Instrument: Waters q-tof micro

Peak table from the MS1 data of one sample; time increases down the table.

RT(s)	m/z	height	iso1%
310	629.551	8.4e3	52
310	804.591	8.8e3	57
310	814.534	1.4e3	-
310	800.553	9.7e3	61
310	637.557	4.2e3	33
310	828.639	4.0e3	22
310	510.302	1.8e3	-
310	876.590	4.2e3	45
310	605.553	1.9e3	-
310	387.288	1.8e3	-
310	812.536	1.4e3	-
310	730.618	1.7e3	-
310	928.605	1.3e3	58
311	808.591	7.5e3	45
311	392.293	6.1e3	28
311	484.283	4.2e3	30
311	643.531	3.3e3	44
311	361.273	3.2e3	32
311	837.569	1.5e3	-
311	686.571	4.3e3	-
311	361.276	3.3e3	31
311	617.550	1.9e3	-
311	790.504	1.8e3	44
311	655.471	1.7e3	-
312	665.508	3.7e3	57
312	762.535	2.2e3	51
312	816.578	1.7e3	-
312	639.498	3.6e3	42
312	756.552	2.3e3	-
312	655.566	1.6e3	55
312	635.562	1.6e3	-
312	761.588	7.2e3	-
312	810.578	3.7e3	-
312	762.524	1.9e3	-
312	854.657	1.6e3	-
312	390.277	3.5e3	-
312	751.543	2.4e3	-
312	436.283	2.0e3	-
312	681.485	1.9e3	-
312	819.569	1.7e3	-
312	536.526	1.6e3	-
313	850.577	3.7e3	47
313	698.508	2.4e3	54
313	781.553	2.1e3	-
313	750.627	1.3e3	-
313	523.473	1.0e4	39
313	364.262	7.5e3	-
313	558.511	4.9e3	47
313	579.440	3.5e3	33
313	286.246	2.2e3	-
313	805.597	1.5e3	-
313	718.532	1.5e3	-
313	563.465	1.1e4	41
313	820.622	1.0e4	48
313	823.622	4.6e3	-
313	735.564	3.7e3	-
313	553.531	1.5e3	30
313	541.480	1.3e3	-
313	561.525	9.8e3	43
313	462.300	4.8e3	24
313	848.615	3.5e3	-
313	842.595	1.9e3	-
314	285.243	1.0e4	-
314	340.294	5.2e3	-
314	750.542	4.2e3	-
314	755.533	3.3e3	-
314	746.508	3.2e3	38
314	776.624	1.9e3	-
314	811.625	9.5e3	-
314	852.647	8.7e3	60
314	810.591	8.7e3	-
314	591.539	6.2e3	62
314	808.583	2.5e3	-
314	721.505	2.0e3	48
314	1129.959	2.0e3	80
314	718.541	1.9e3	-
314	740.487	1.5e3	-
314	567.499	8.5e3	45
314	846.602	4.9e3	54
314	811.660	4.8e3	-
314	832.616	1.3e3	-
314	593.514	7.1e3	47
314	1155.973	4.4e3	78
314	802.637	1.5e3	-
315	524.541	5.9e3	43
315	706.564	3.5e3	-
315	1181.986	3.3e3	77
315	874.628	1.6e3	49
315	709.516	1.4e3	-
315	848.649	8.6e3	-
315	591.530	3.3e3	-
315	102.128	1.9e3	-
315	638.573	3.3e3	44
315	338.342	1.9e3	-
315	834.589	3.1e3	-
315	825.664	3.0e3	-
315	708.510	2.7e3	-
315	844.624	1.5e3	-
315	870.641	1.4e3	-
315	849.651	4.2e3	-
